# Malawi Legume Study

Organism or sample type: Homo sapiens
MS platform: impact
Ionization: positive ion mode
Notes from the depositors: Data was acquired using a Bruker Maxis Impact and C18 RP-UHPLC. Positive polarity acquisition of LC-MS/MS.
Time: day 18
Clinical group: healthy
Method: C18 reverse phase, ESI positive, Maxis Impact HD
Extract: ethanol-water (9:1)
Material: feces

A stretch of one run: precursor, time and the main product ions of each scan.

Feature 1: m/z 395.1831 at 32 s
107.0499 | 7
116.0696 | 3
125.0984 | 3
132.1072 | 4
143.0828 | 8
158.0161 | 3
215.9455 | 3
221.0423 | 4
231.0897 | 3
249.0609 | 3
249.1220 | 78
250.1310 | 10
332.1314 | 3
353.9348 | 3
359.1805 | 3
362.9492 | 3
389.0197 | 3
395.1798 | 100

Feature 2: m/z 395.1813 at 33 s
107.0481 | 4
108.0502 | 4
116.0662 | 4
143.0790 | 4
180.9897 | 4
249.1251 | 100
250.1269 | 5
258.1065 | 4
280.0652 | 5
322.3832 | 5
337.1134 | 3
341.1704 | 5
347.1866 | 4
356.9146 | 4
359.1812 | 5
361.2114 | 5
368.3813 | 6
395.1808 | 90

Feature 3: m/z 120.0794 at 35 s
78.9326 | 5
78.9865 | 5
91.0530 | 6
97.9916 | 8
103.0557 | 9
120.0807 | 100

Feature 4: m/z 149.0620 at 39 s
84.9619 | 14
85.0482 | 9
99.0065 | 7
102.0579 | 6
105.0378 | 7
116.9700 | 8
121.0091 | 7
122.0177 | 11
130.0080 | 7
130.0536 | 6
132.0040 | 6
134.9966 | 7
137.0385 | 7
138.0007 | 6
138.0180 | 11
139.0160 | 7
145.0079 | 6
149.0589 | 100

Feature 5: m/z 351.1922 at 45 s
88.0368 | 7
102.9915 | 8
136.0706 | 11
154.9990 | 10
176.0026 | 10
205.1341 | 100
206.1244 | 7
224.9185 | 7
228.0335 | 9
257.0317 | 7
260.9984 | 11
265.1317 | 7
279.9693 | 8
287.0507 | 7
343.1800 | 8
344.0913 | 7
349.1490 | 6
351.1870 | 65

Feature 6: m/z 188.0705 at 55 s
85.0303 | 7
90.9496 | 6
102.9685 | 6
114.9705 | 7
118.0672 | 14
119.0462 | 10
119.9732 | 7
121.9613 | 6
143.0703 | 19
144.0518 | 6
146.0621 | 39
149.0130 | 6
163.9430 | 8
163.9624 | 6
170.0583 | 18
175.0411 | 7
181.9516 | 24
188.0735 | 100

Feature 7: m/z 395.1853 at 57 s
97.9609 | 5
184.0723 | 5
188.0662 | 5
195.1261 | 5
221.0558 | 8
225.1157 | 6
249.1225 | 40
250.1240 | 9
262.1620 | 6
268.9539 | 8
276.9940 | 5
324.7771 | 5
335.7754 | 5
337.1129 | 10
352.9361 | 5
379.0138 | 5
379.3212 | 8
395.1836 | 100

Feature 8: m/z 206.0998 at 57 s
118.0645 | 12
130.0670 | 2
132.0816 | 9
142.0668 | 4
143.0732 | 6
144.0802 | 13
146.0600 | 43
147.0595 | 2
159.0929 | 11
170.0607 | 5
188.0707 | 100
189.0729 | 10

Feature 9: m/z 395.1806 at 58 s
107.0302 | 7
116.0695 | 11
125.0948 | 5
241.0126 | 5
246.9939 | 6
249.1232 | 100
250.1286 | 14
251.1403 | 6
277.1139 | 5
316.9649 | 5
317.1129 | 7
324.0464 | 5
332.9166 | 6
337.1150 | 7
357.9720 | 7
362.0271 | 10
393.2632 | 5
395.1794 | 69

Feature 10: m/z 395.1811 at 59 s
107.0462 | 11
147.0217 | 10
153.0464 | 5
169.8981 | 6
189.0215 | 5
190.0766 | 6
223.0788 | 5
223.1066 | 5
249.1231 | 28
250.1209 | 8
282.1493 | 5
292.8839 | 5
323.1165 | 5
338.9334 | 5
339.2239 | 5
350.7625 | 7
369.9106 | 6
395.1865 | 100

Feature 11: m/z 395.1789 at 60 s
116.0723 | 14
121.0467 | 6
159.9739 | 7
231.1517 | 7
249.1229 | 65
250.1258 | 9
251.1269 | 7
299.1544 | 6
299.9687 | 7
329.1769 | 9
337.0970 | 8
342.9553 | 6
354.6811 | 8
355.8506 | 7
379.9153 | 9
383.0856 | 6
393.2006 | 9
395.1811 | 100

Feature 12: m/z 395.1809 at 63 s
106.0371 | 9
161.0687 | 9
194.9925 | 8
198.2397 | 6
201.1654 | 7
230.0678 | 7
249.1227 | 96
250.1289 | 9
287.1237 | 9
288.0070 | 7
318.9479 | 10
333.9944 | 12
337.1048 | 8
343.1616 | 9
345.7903 | 9
356.9279 | 7
380.4335 | 11
395.1826 | 100

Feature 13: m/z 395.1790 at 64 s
99.0531 | 8
116.0675 | 7
119.0327 | 7
133.0505 | 8
147.0297 | 8
178.0172 | 8
220.9450 | 7
229.0557 | 10
231.0007 | 7
249.0955 | 17
249.1236 | 99
250.1221 | 17
321.0904 | 7
323.9370 | 7
365.2083 | 9
393.0038 | 9
393.2594 | 7
395.1841 | 100

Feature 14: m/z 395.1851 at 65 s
116.0683 | 33
171.0050 | 9
225.0124 | 7
230.9198 | 9
233.0302 | 9
237.0435 | 7
249.0443 | 7
249.0803 | 9
249.1233 | 100
250.1250 | 13
275.0058 | 8
290.9074 | 8
301.8439 | 9
308.9461 | 8
334.8662 | 10
337.0959 | 14
350.9873 | 10
366.0687 | 8

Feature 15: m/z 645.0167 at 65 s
166.9894 | 49
179.0028 | 66
228.9907 | 68
278.8711 | 62
285.1638 | 47
338.3874 | 62
374.9841 | 60
395.8464 | 49
408.8729 | 64
422.3968 | 49
430.9536 | 64
435.6845 | 100
509.8825 | 55
528.9394 | 51
535.5153 | 51
546.8178 | 45
557.5195 | 74
575.1933 | 89

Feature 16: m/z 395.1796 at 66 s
179.0012 | 6
207.0242 | 6
239.1449 | 7
249.1213 | 52
250.0848 | 5
250.1293 | 13
262.0692 | 6
283.9836 | 10
298.8365 | 5
310.1856 | 5
337.0975 | 11
339.8661 | 5
359.8118 | 5
360.9897 | 7
361.2006 | 6
393.2280 | 8
395.1847 | 100

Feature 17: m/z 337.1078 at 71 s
130.0642 | 11
131.0634 | 3
146.0579 | 4
163.0115 | 2
176.0559 | 2
193.0006 | 2
219.0466 | 2
240.9994 | 2
246.1202 | 3
257.0274 | 4
257.9993 | 3
258.9034 | 2
283.0753 | 2
287.9507 | 2
311.9066 | 2
317.0416 | 3
335.1811 | 2
337.1052 | 100

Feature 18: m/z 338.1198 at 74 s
110.9749 | 20
130.0641 | 100
141.0497 | 23
155.0014 | 18
166.0906 | 19
176.0747 | 32
178.9327 | 18
201.0000 | 15
205.0011 | 22
250.9524 | 25
253.1715 | 18
264.9081 | 23
274.8877 | 16
278.0888 | 19
312.8843 | 22
314.0367 | 33
326.0993 | 21
333.9233 | 18

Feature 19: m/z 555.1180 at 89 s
107.0471 | 9
195.0316 | 13
197.0112 | 12
203.0007 | 15
205.0075 | 8
221.0117 | 41
239.0224 | 36
257.0339 | 100
258.0445 | 10
275.0511 | 12
330.0309 | 8
391.0743 | 11
403.0753 | 48
404.0777 | 9
421.0701 | 19
422.0806 | 14
425.0892 | 10
445.0620 | 9

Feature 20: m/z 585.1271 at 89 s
156.9946 | 8
184.9931 | 11
197.0201 | 7
203.0027 | 12
221.0094 | 27
239.0217 | 59
240.0309 | 17
241.0195 | 7
257.0329 | 100
258.0415 | 9
259.0365 | 16
275.0430 | 15
321.0494 | 8
403.0691 | 86
404.0751 | 9
421.0800 | 64
422.0811 | 12
423.0127 | 7

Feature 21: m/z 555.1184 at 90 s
177.0134 | 9
221.0125 | 27
229.0239 | 10
239.0227 | 68
257.0353 | 100
258.0345 | 37
275.0467 | 20
280.0200 | 10
284.0883 | 12
327.1858 | 9
373.0723 | 9
390.0523 | 10
391.0710 | 13
392.0800 | 13
403.0714 | 63
403.2717 | 8
421.0856 | 49
422.0847 | 15

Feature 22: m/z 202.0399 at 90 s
83.0488 | 5
99.0984 | 6
123.0435 | 100
124.0489 | 7
126.1428 | 7
137.0654 | 7
139.0352 | 6
159.9725 | 5
165.0116 | 6
165.0566 | 8
166.0611 | 9
168.0047 | 7
178.1349 | 7
178.9939 | 7
184.9900 | 5
193.0361 | 16
197.0119 | 15
202.0434 | 5

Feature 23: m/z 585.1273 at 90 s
202.9992 | 15
221.0148 | 33
239.0217 | 98
244.9994 | 6
251.9943 | 7
257.0340 | 99
258.0308 | 12
275.0447 | 21
276.0567 | 6
320.0445 | 6
321.0436 | 9
401.0445 | 9
403.0726 | 100
404.0749 | 20
421.0839 | 74
422.0909 | 14
423.0762 | 8
444.0856 | 7

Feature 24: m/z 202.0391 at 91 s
123.0450 | 100
124.0477 | 18
137.0610 | 23
153.9562 | 8
158.0294 | 9
160.9871 | 14
165.0480 | 14
168.0322 | 12
178.1131 | 14
179.0026 | 19
180.9136 | 16
181.0327 | 16
184.9862 | 15
186.9928 | 10
190.0444 | 12
192.0308 | 9
197.0173 | 18
202.0425 | 21

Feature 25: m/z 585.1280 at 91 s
203.0079 | 23
221.0125 | 23
239.0235 | 98
254.0352 | 17
257.0334 | 69
258.0382 | 10
262.0467 | 9
275.0420 | 9
320.0365 | 8
321.0453 | 13
338.1292 | 8
402.0756 | 8
403.0700 | 100
404.0715 | 19
405.0841 | 11
421.0811 | 71
422.0813 | 17
423.0709 | 10

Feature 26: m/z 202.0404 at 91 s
97.0301 | 8
118.9399 | 10
123.0448 | 100
124.0456 | 15
137.0651 | 7
141.0210 | 10
159.9379 | 6
165.0527 | 6
166.0329 | 11
177.9596 | 5
179.0031 | 12
180.0032 | 7
181.0375 | 17
182.0226 | 8
188.0473 | 11
195.0273 | 8
196.9670 | 7
197.0042 | 5

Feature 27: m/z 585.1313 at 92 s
123.0441 | 13
184.9950 | 7
190.0615 | 10
220.9942 | 13
221.0114 | 19
239.0250 | 74
241.0192 | 9
256.9945 | 10
257.0333 | 100
275.0447 | 22
312.0539 | 12
401.0520 | 10
403.0643 | 57
404.0930 | 8
421.0815 | 91
422.0868 | 8
425.0423 | 8
444.1001 | 8

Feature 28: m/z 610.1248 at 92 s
162.0536 | 10
192.0320 | 7
202.0168 | 10
208.0627 | 9
220.0282 | 6
238.0382 | 15
264.0179 | 28
265.0284 | 9
273.0252 | 13
282.0269 | 100
283.0277 | 11
300.0363 | 7
346.0422 | 15
423.0865 | 6
428.0074 | 6
428.0635 | 86
429.0647 | 21
446.0967 | 7

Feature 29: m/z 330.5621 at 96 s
149.0598 | 23
162.0555 | 100
163.0550 | 11
190.0509 | 29
192.0344 | 8
208.0614 | 30
209.0618 | 7
210.0420 | 24
228.0640 | 9
238.0355 | 11
254.0369 | 11
256.0487 | 8
264.0200 | 9
282.0283 | 52
283.0308 | 9
300.0382 | 13
301.0464 | 8
302.0479 | 5

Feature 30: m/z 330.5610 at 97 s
149.0585 | 47
162.0545 | 100
163.0575 | 9
190.0493 | 24
208.0605 | 25
209.0545 | 8
210.0439 | 23
220.0243 | 12
228.0610 | 12
230.0454 | 9
238.0416 | 29
246.0048 | 9
254.0346 | 8
256.0505 | 27
264.0123 | 18
282.0280 | 73
283.0354 | 17
300.0436 | 20

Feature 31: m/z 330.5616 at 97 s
134.0610 | 8
144.0461 | 13
149.0608 | 23
162.0554 | 100
174.0240 | 7
190.0505 | 39
202.0203 | 21
208.0603 | 21
210.0444 | 17
220.0303 | 12
228.0637 | 7
236.0419 | 10
238.0405 | 21
256.0534 | 17
264.0204 | 10
282.0288 | 85
283.0351 | 13
300.0366 | 27

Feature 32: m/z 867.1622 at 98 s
192.0319 | 5
208.0579 | 5
246.0069 | 16
256.0477 | 5
264.0155 | 21
265.0306 | 8
282.0282 | 40
283.0202 | 7
300.0409 | 8
453.0573 | 100
454.0592 | 15
455.0710 | 10
471.0711 | 44
472.0701 | 15
660.1188 | 24
661.0869 | 8
661.1174 | 14
699.0707 | 5

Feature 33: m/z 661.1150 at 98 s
162.0557 | 6
190.0464 | 6
208.0599 | 13
236.0260 | 5
238.0386 | 5
246.0043 | 9
252.0279 | 10
256.0483 | 5
264.0176 | 12
273.0249 | 9
282.0285 | 54
300.0404 | 9
453.0618 | 100
453.5563 | 10
454.0730 | 18
471.0690 | 27
472.0733 | 8
494.0753 | 6

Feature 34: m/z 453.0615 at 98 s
140.0674 | 13
146.0623 | 11
162.0529 | 16
190.0551 | 9
202.0165 | 10
208.0593 | 15
210.0409 | 15
220.0251 | 8
230.0435 | 11
236.0267 | 9
246.0163 | 19
264.0233 | 16
273.0179 | 10
282.0295 | 74
283.0298 | 13
402.0294 | 10
451.2263 | 8
453.0617 | 100

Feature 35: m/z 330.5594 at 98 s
149.0611 | 10
162.0273 | 8
162.0550 | 100
163.0644 | 8
190.0484 | 32
191.0505 | 8
192.0339 | 12
202.0168 | 18
208.0628 | 32
209.0616 | 18
210.0425 | 30
220.0274 | 14
238.0403 | 13
254.0325 | 9
256.0518 | 26
280.0714 | 8
282.0283 | 78
300.0320 | 11

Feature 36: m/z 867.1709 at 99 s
264.0183 | 33
266.0265 | 8
282.0320 | 43
283.0299 | 8
300.0331 | 12
452.9680 | 6
453.0619 | 100
454.0683 | 28
454.1127 | 5
455.0684 | 7
471.0252 | 5
471.0657 | 45
472.0712 | 7
472.0969 | 10
589.3455 | 5
656.9313 | 5
660.1136 | 42
661.1173 | 24

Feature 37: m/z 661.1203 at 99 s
162.0561 | 18
208.0607 | 17
238.0419 | 6
246.0059 | 12
252.0274 | 10
264.0174 | 44
273.0190 | 12
282.0303 | 51
286.0183 | 7
300.0404 | 14
301.0468 | 6
359.0389 | 10
449.0767 | 8
453.0602 | 100
454.0619 | 38
457.0789 | 7
471.0725 | 36
569.0822 | 7

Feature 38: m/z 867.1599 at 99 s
117.0555 | 6
220.0257 | 7
246.0063 | 11
264.0178 | 36
265.0282 | 7
282.0291 | 28
283.0281 | 8
300.0344 | 7
354.0768 | 7
452.9990 | 9
453.0619 | 100
454.0630 | 8
463.0359 | 7
471.0733 | 41
660.1091 | 45
661.1069 | 15
662.0688 | 8
715.7049 | 8

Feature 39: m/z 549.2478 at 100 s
107.0477 | 21
108.0519 | 12
147.0666 | 6
151.0890 | 14
152.0928 | 6
191.0571 | 6
238.0411 | 7
282.0367 | 6
297.1461 | 53
298.1378 | 6
352.0717 | 8
403.2178 | 8
446.1010 | 7
453.0590 | 14
471.0560 | 7
488.2128 | 7
532.5067 | 6
549.2455 | 100

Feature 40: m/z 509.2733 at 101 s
129.1400 | 9
200.0016 | 9
262.9962 | 11
267.0344 | 11
300.0466 | 10
308.0615 | 20
312.0102 | 8
362.1412 | 12
364.1200 | 25
365.1254 | 9
409.4019 | 10
417.9393 | 13
434.0075 | 10
440.9496 | 10
452.2209 | 11
456.8676 | 14
464.0611 | 10
509.2744 | 100

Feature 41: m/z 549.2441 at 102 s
85.0300 | 8
107.0495 | 11
108.0515 | 8
111.0439 | 6
129.0497 | 12
151.0886 | 10
282.0249 | 10
297.1436 | 25
298.0921 | 5
298.1491 | 12
328.9793 | 5
379.0756 | 5
380.2411 | 5
420.2118 | 7
443.2003 | 10
464.9530 | 5
472.0421 | 5
549.2455 | 100

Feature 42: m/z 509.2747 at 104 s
113.1187 | 76
130.0648 | 74
137.0622 | 94
139.9974 | 88
264.0579 | 97
267.0560 | 74
267.1540 | 85
307.0659 | 97
327.9503 | 74
354.9284 | 74
364.1082 | 94
371.4455 | 88
380.0933 | 74
427.9710 | 82
435.0331 | 91
443.9395 | 100
455.1388 | 76
465.0226 | 76

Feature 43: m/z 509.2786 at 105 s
112.1125 | 20
129.1352 | 11
130.1447 | 8
175.0312 | 9
265.0463 | 14
267.0536 | 13
281.0773 | 9
306.0750 | 9
336.1629 | 11
356.3321 | 9
363.0319 | 8
363.1421 | 11
364.1122 | 16
365.1248 | 10
419.5004 | 8
435.1916 | 9
492.2499 | 11
509.2765 | 100

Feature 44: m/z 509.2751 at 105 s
129.1375 | 13
197.0602 | 4
224.0424 | 4
255.0797 | 5
267.0644 | 4
281.0773 | 6
335.0002 | 5
343.9236 | 4
364.1096 | 7
365.1415 | 4
385.1789 | 4
395.6505 | 5
407.0175 | 4
435.1926 | 4
437.1379 | 4
492.2509 | 7
497.8803 | 4
509.2789 | 100

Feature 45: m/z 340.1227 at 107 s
130.0651 | 17
193.9185 | 11
194.0611 | 61
195.0656 | 13
198.0893 | 12
219.0867 | 9
221.1037 | 9
227.0107 | 9
228.9728 | 10
251.9700 | 9
281.1365 | 9
301.1379 | 9
305.8917 | 12
311.9526 | 8
315.0363 | 11
320.9473 | 9
338.1088 | 53
340.1238 | 100

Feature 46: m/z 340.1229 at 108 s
105.0289 | 9
167.1048 | 5
177.0568 | 5
194.0628 | 73
195.0689 | 25
229.1586 | 5
230.9529 | 9
242.0611 | 5
245.0339 | 6
256.9537 | 5
257.0054 | 8
257.0341 | 5
275.1396 | 5
315.9356 | 8
324.0872 | 7
338.1090 | 47
338.1805 | 6
340.1187 | 100

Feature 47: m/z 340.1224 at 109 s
85.0315 | 5
123.0451 | 3
142.9904 | 3
163.0780 | 4
175.0012 | 3
182.1314 | 3
193.9641 | 4
194.0644 | 84
195.0696 | 11
196.0570 | 7
261.1997 | 4
265.1355 | 3
267.0736 | 3
267.1213 | 3
298.9165 | 4
337.1105 | 3
338.1078 | 27
340.1208 | 100

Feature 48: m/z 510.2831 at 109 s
129.1369 | 40
203.2242 | 26
234.1205 | 24
264.0651 | 32
265.0181 | 22
265.0490 | 55
298.0529 | 29
307.0616 | 93
308.0720 | 27
322.1153 | 23
338.1407 | 36
360.9952 | 24
366.1359 | 39
416.3735 | 22
435.1871 | 48
454.8878 | 29
492.2444 | 23
510.2823 | 100

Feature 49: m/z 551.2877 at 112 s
85.0248 | 9
107.0485 | 27
145.0035 | 10
151.0868 | 8
287.1374 | 100
297.1474 | 28
331.0404 | 8
381.8151 | 7
414.2976 | 10
416.2180 | 7
422.0209 | 8
427.1563 | 8
443.4973 | 8
462.9136 | 8
476.2037 | 7
525.0124 | 8
549.1896 | 10
549.2430 | 47

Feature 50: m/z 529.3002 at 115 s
161.9865 | 7
177.0558 | 51
178.0621 | 15
248.1287 | 9
251.0735 | 6
265.1551 | 100
266.1554 | 29
267.0244 | 7
287.1468 | 9
338.0792 | 7
386.1167 | 6
400.6758 | 8
429.0816 | 6
432.0137 | 6
441.0698 | 12
476.3552 | 6
484.5226 | 8
527.1974 | 7

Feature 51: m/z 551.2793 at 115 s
107.0520 | 25
146.0451 | 8
157.0235 | 10
195.0092 | 9
237.1236 | 9
277.0973 | 9
287.1353 | 100
288.1403 | 16
289.1295 | 14
297.1364 | 12
337.1107 | 10
407.1246 | 8
445.1386 | 9
453.9866 | 9
478.9916 | 9
507.9449 | 11
549.1849 | 16
549.2413 | 62

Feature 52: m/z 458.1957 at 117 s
84.0825 | 4
85.0279 | 3
107.0482 | 28
130.0893 | 4
143.0624 | 5
147.1149 | 3
189.0695 | 16
190.0682 | 5
191.0676 | 5
206.0953 | 39
207.0965 | 5
253.1070 | 8
312.1321 | 6
316.1337 | 5
334.1359 | 3
352.1508 | 13
353.1496 | 6
458.1955 | 100

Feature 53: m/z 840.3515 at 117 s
107.0488 | 16
148.0702 | 6
150.0642 | 15
209.0982 | 8
260.1111 | 16
278.1273 | 12
296.1357 | 27
442.1901 | 11
443.1938 | 11
548.1709 | 6
548.2322 | 10
549.2395 | 8
588.2556 | 10
595.5837 | 7
664.4974 | 6
701.4208 | 6
734.3103 | 10
840.3524 | 100

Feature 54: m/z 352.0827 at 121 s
138.0598 | 4
163.1505 | 3
163.9511 | 3
175.1284 | 3
180.1112 | 4
195.0923 | 4
200.9346 | 3
207.0350 | 4
222.0584 | 3
236.0036 | 5
264.0113 | 7
282.0014 | 3
285.0835 | 4
291.0167 | 3
320.1140 | 30
321.1041 | 4
334.1509 | 3
352.0833 | 100

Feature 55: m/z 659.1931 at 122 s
85.0293 | 4
103.0309 | 2
107.0482 | 6
129.0553 | 5
147.0716 | 5
166.0039 | 3
166.0326 | 29
167.0335 | 6
168.0243 | 5
184.0438 | 5
269.2778 | 2
330.0211 | 4
330.1004 | 100
331.1033 | 23
332.1028 | 7
353.9756 | 3
478.0290 | 3
487.1441 | 2

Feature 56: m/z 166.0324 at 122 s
84.9595 | 54
97.0116 | 8
102.9688 | 7
124.0890 | 7
125.0864 | 10
125.9863 | 14
126.0148 | 12
133.0403 | 13
138.0352 | 8
139.0194 | 17
143.0202 | 10
143.9984 | 22
144.0213 | 10
148.0274 | 7
149.0107 | 8
159.0092 | 8
160.9876 | 8
166.0300 | 100

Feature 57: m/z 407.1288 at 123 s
139.0845 | 11
148.0907 | 3
199.0941 | 4
202.9644 | 5
203.0255 | 3
239.9870 | 4
245.2272 | 3
264.9855 | 3
277.0746 | 4
323.0128 | 4
335.1917 | 4
337.2067 | 3
367.0880 | 4
371.1606 | 3
387.1679 | 4
390.1543 | 3
392.1773 | 4
407.1294 | 100

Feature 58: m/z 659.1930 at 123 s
147.0663 | 12
166.0328 | 16
167.0336 | 10
240.9014 | 6
244.0394 | 8
291.9224 | 8
330.1030 | 100
331.1078 | 27
335.1783 | 8
362.9434 | 7
372.7938 | 7
389.0421 | 7
402.1722 | 8
503.5276 | 7
509.9492 | 8
544.0396 | 6
560.9384 | 7
588.9768 | 8

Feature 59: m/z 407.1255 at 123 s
112.1187 | 3
120.0779 | 4
139.0839 | 4
147.0420 | 3
208.0137 | 3
268.1386 | 3
295.0976 | 3
333.0921 | 4
337.9525 | 5
339.2130 | 3
345.1924 | 4
355.1526 | 4
359.2476 | 3
362.0189 | 3
375.2271 | 3
383.1487 | 4
405.1650 | 10
407.1271 | 100

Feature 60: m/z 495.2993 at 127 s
129.0532 | 7
132.0992 | 7
155.1205 | 10
174.1902 | 11
204.1034 | 14
214.1931 | 8
275.1811 | 8
345.3673 | 10
349.2579 | 12
358.0630 | 8
371.9683 | 8
375.2386 | 20
376.2500 | 11
386.0549 | 8
395.9778 | 8
439.1055 | 8
493.2831 | 8
495.2950 | 100

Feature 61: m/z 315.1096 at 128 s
85.0267 | 15
105.0328 | 5
129.0544 | 11
134.0591 | 7
135.0646 | 6
147.0670 | 4
149.0596 | 38
150.0662 | 4
151.0211 | 7
168.0482 | 100
169.0522 | 9
210.0549 | 5
238.0421 | 2
246.9103 | 2
266.0308 | 4
279.1031 | 2
285.0935 | 2
298.2441 | 3

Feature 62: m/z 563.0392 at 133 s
149.0596 | 7
215.0454 | 4
271.0323 | 11
278.3313 | 5
291.1524 | 4
292.9312 | 5
293.0138 | 100
294.0161 | 11
311.0254 | 9
322.0793 | 5
344.9963 | 5
345.0173 | 5
365.0315 | 7
370.1560 | 4
390.0077 | 4
414.1656 | 6
460.4514 | 5
480.0567 | 5

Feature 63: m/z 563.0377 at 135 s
221.0905 | 5
271.0333 | 11
282.9288 | 5
293.0174 | 100
294.0163 | 21
295.0139 | 6
308.9222 | 4
310.9751 | 4
311.0203 | 6
334.0488 | 5
335.0131 | 4
338.4189 | 5
344.9969 | 6
363.9720 | 4
373.9725 | 5
427.2493 | 5
463.0481 | 5
526.2579 | 5

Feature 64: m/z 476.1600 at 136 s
85.0255 | 9
145.0297 | 9
166.0327 | 22
184.0419 | 27
186.0379 | 8
189.0707 | 9
215.0124 | 8
231.9846 | 9
258.0392 | 9
295.0196 | 8
326.9823 | 13
330.1020 | 100
332.1020 | 8
357.1193 | 8
363.0044 | 8
443.0831 | 8
474.1913 | 8
476.1578 | 36

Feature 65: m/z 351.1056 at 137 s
112.1148 | 11
141.0131 | 4
155.1169 | 8
159.0139 | 3
159.1197 | 5
177.0557 | 5
200.2096 | 3
202.0156 | 3
209.1094 | 5
229.1003 | 5
256.0954 | 6
263.0024 | 6
277.0135 | 5
291.1118 | 4
319.0563 | 3
337.9992 | 4
349.2534 | 11
351.1045 | 100

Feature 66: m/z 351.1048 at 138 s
83.0102 | 3
99.0439 | 3
130.1375 | 3
177.0512 | 3
181.0374 | 3
195.0401 | 3
204.0993 | 3
205.1018 | 4
226.9244 | 3
235.1601 | 2
267.0950 | 5
285.1018 | 2
287.0460 | 4
297.0804 | 2
300.9134 | 3
331.1682 | 4
349.2606 | 23
351.1054 | 100

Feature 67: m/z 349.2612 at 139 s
89.0548 | 10
98.0879 | 12
112.1095 | 20
117.0571 | 10
129.1365 | 21
133.0198 | 10
136.0766 | 8
139.9677 | 10
147.0463 | 8
155.1196 | 45
202.0421 | 9
221.0284 | 13
248.0545 | 9
255.1090 | 9
275.1807 | 10
326.1439 | 9
347.2404 | 11
349.2609 | 100

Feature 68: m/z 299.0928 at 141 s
85.0280 | 92
98.9737 | 20
110.9734 | 8
112.9921 | 8
116.9870 | 8
124.9942 | 8
129.0543 | 55
131.0018 | 17
147.0634 | 9
161.0085 | 10
167.0203 | 8
179.0268 | 8
185.0131 | 30
203.0222 | 100
204.0268 | 14
221.0358 | 38
268.0503 | 10
292.0500 | 15

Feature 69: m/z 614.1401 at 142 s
302.1063 | 24
319.0693 | 22
325.0730 | 26
339.0811 | 21
395.0805 | 23
421.0971 | 21
429.0623 | 25
441.0692 | 22
475.1293 | 33
479.0990 | 27
510.1144 | 29
527.1151 | 26
531.0799 | 45
539.0984 | 23
581.1265 | 50
582.1336 | 29
595.1627 | 34
599.1382 | 100

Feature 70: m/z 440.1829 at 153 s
85.0266 | 19
107.0489 | 43
129.0512 | 13
147.0410 | 37
169.0419 | 34
170.0448 | 13
171.0616 | 18
186.0695 | 31
188.0883 | 24
203.0965 | 15
280.1178 | 18
292.1146 | 16
292.2008 | 23
294.1271 | 16
421.1488 | 17
438.1723 | 96
438.2306 | 26
440.1843 | 100

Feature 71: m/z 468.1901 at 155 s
102.9744 | 3
155.0281 | 5
174.0723 | 3
199.0643 | 7
214.0753 | 4
216.0726 | 3
216.0919 | 3
279.0847 | 3
320.9841 | 3
322.1335 | 22
323.1368 | 4
348.0489 | 3
392.3518 | 4
415.4329 | 3
451.1618 | 3
466.1126 | 7
466.1762 | 57
468.1920 | 100

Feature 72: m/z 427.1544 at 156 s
107.0050 | 5
107.0485 | 74
108.0524 | 5
116.0712 | 57
117.0746 | 5
129.0557 | 10
158.0285 | 14
161.0594 | 8
175.0541 | 53
176.0575 | 4
177.0474 | 8
187.0537 | 7
215.1404 | 4
259.0991 | 7
281.0983 | 4
321.1089 | 10
416.6866 | 4
427.1546 | 100

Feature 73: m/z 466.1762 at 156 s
85.0291 | 8
107.0481 | 24
156.0277 | 4
199.0631 | 9
214.0730 | 15
216.0271 | 4
216.0916 | 10
226.0763 | 7
267.9660 | 4
269.0367 | 4
294.1451 | 4
322.1351 | 22
324.7911 | 4
387.2514 | 6
433.0887 | 6
457.9944 | 4
463.2734 | 4
466.1756 | 100

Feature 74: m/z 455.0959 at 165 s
85.0302 | 10
103.0403 | 13
120.0854 | 10
137.0255 | 13
140.0661 | 13
146.0824 | 19
147.0458 | 14
169.1328 | 10
190.1644 | 11
246.0806 | 14
259.1670 | 16
291.0493 | 10
313.0667 | 18
313.2355 | 13
405.0550 | 10
422.1618 | 17
437.0936 | 22
455.0956 | 100
